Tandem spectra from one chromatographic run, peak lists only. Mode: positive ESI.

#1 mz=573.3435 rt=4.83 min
169.1352 100
230.1150 58
212.1060 54
258.1110 53
240.0991 45
231.1730 38
86.0978 36
197.1302 35
167.0834 33
195.0781 27

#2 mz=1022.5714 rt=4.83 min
995.5568 100
995.0544 92
529.1984 73
996.0580 71
499.1867 57
441.3123 48
980.5500 38
400.1544 38
1022.5723 37
370.1439 37

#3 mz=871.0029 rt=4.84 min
871.0034 100
197.1307 11
861.9912 9
244.1320 7
169.1366 7
217.1336 6
820.9621 6
245.1332 6
741.9573 6
742.4562 6

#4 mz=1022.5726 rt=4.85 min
995.5562 100
529.1979 90
995.0558 83
996.0582 70
499.1868 65
400.1552 57
370.1433 49
441.3110 46
1022.5734 43
511.1864 36

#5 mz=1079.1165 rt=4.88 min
1052.1010 100
642.2846 95
1051.5968 85
441.3118 78
1052.6022 75
612.2730 74
385.1804 67
357.1850 61
513.2407 52
367.1687 49

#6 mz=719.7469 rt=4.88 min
231.1722 100
357.1841 94
642.2837 69
385.1806 61
327.1735 59
86.0983 58
355.1681 57
612.2737 56
230.1415 54
367.1689 46

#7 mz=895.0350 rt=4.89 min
328.1551 100
171.1146 99
300.1589 95
895.0342 92
154.0885 75
725.4244 49
475.2253 41
283.1308 40
583.3316 38
227.1054 35

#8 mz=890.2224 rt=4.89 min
341.1857 100
244.1317 40
342.1883 25
725.4241 21
328.1554 18
583.3282 18
300.1595 17
171.1147 17
475.2260 16
227.1059 14

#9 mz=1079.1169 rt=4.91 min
642.2838 100
1052.1014 86
1051.5973 79
441.3127 75
385.1809 72
612.2731 70
1052.6014 66
357.1851 66
367.1696 59
513.2399 57

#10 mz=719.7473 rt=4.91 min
231.1728 100
357.1845 94
385.1796 83
327.1747 71
367.1704 60
642.2842 58
612.2729 54
230.1422 53
86.0982 52
513.2425 48

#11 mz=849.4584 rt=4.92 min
341.1869 100
244.1323 55
365.1969 44
478.2815 19
342.1896 18
120.0821 18
110.0716 15
147.0771 11
278.1530 11
296.1639 11

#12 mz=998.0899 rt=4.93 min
998.0898 100
405.2185 62
534.2628 56
258.1117 39
249.1630 31
441.3124 29
277.1580 24
136.0776 19
843.4702 17
882.5056 16

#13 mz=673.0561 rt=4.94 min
136.0775 100
249.1624 76
231.1721 32
86.0973 28
258.1103 27
405.2159 23
101.0736 18
183.1511 18
277.1555 17
169.1368 16

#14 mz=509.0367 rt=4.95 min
136.0776 100
292.1317 20
249.1628 17
181.0990 17
70.0672 15
493.2664 13
102.0601 12
277.1540 12
86.0954 11
405.2180 11

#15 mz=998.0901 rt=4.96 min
998.0896 100
405.2182 79
534.2617 78
258.1113 61
249.1632 47
441.3123 45
136.0769 33
277.1577 32
292.1333 25
211.1465 25

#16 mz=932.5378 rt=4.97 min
932.5400 100
541.2860 40
470.2485 36
688.3565 35
339.2075 31
341.1849 27
801.4411 25
342.1889 24
410.2458 22
347.1733 17

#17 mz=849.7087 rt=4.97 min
341.1871 100
244.1329 52
365.1951 35
478.2856 27
342.1899 24
120.0829 23
251.1528 17
395.2321 16
296.1636 14
136.0785 13

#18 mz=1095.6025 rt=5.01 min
1095.6036 100
801.4424 44
688.3544 39
541.2877 38
914.5283 37
470.2474 28
339.2069 23
802.4437 22
410.2447 18
557.3159 18

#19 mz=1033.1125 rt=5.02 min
156.1404 100
604.3060 63
475.2622 44
319.2063 40
347.2024 32
1033.1151 30
441.3132 27
605.3077 25
136.0784 20
231.1726 20

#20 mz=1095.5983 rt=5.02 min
1095.6066 100
801.4415 41
541.2878 38
688.3567 35
914.5279 30
470.2482 30
339.2071 29
410.2465 25
557.3116 18
670.3994 16

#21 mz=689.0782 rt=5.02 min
156.1404 100
604.3055 31
475.2618 23
347.2014 21
319.2050 18
231.1746 13
605.3140 11
157.1439 11
183.1490 8
476.2661 8

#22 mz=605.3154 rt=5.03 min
120.0829 100
339.2079 69
410.2465 44
355.1010 37
183.1519 26
327.1026 24
245.1907 24
86.0974 21
211.1465 20
373.1119 18

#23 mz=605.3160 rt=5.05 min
120.0832 100
339.2076 65
410.2458 43
355.0984 42
245.1891 33
327.1086 29
183.1514 29
86.0996 25
337.0930 23
340.2125 22

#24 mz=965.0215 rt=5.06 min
120.0822 100
136.0786 95
169.1353 81
231.1733 79
638.4010 70
858.4868 63
907.5132 62
292.1336 60
421.1770 58
858.8195 57

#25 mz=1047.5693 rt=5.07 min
339.2079 100
656.3162 81
803.3863 67
916.4689 53
1047.5698 51
410.2455 48
801.4967 36
585.2784 32
557.3137 31
657.3183 30

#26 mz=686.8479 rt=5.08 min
120.0825 100
339.2067 69
410.2458 48
295.1699 42
355.1015 30
182.0847 25
86.0978 22
297.0938 20
356.1584 20
365.1644 19

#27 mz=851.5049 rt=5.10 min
437.2102 100
169.1360 61
338.1394 52
409.2149 52
231.1733 48
550.2946 42
441.3134 42
211.1470 36
183.1524 31
438.2127 22

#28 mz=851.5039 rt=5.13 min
437.2104 100
169.1364 69
338.1399 65
409.2145 60
231.1735 50
441.3144 34
550.2949 33
211.1474 32
183.1520 30
438.2129 23

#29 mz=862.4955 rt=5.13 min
862.4952 100
437.2108 21
169.1361 15
409.2154 14
338.1405 13
231.1745 13
441.3129 10
550.2964 8
211.1480 7
812.4589 6

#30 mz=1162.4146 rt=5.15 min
730.9624 100
1151.7146 94
731.4639 94
441.3153 92
169.1357 74
1152.7133 73
231.1738 71
136.0789 69
120.0821 65
321.1859 65

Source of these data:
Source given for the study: food metagenome
Mass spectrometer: maXis
Method: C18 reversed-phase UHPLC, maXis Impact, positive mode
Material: yogurt
Extract: ethanol
Study: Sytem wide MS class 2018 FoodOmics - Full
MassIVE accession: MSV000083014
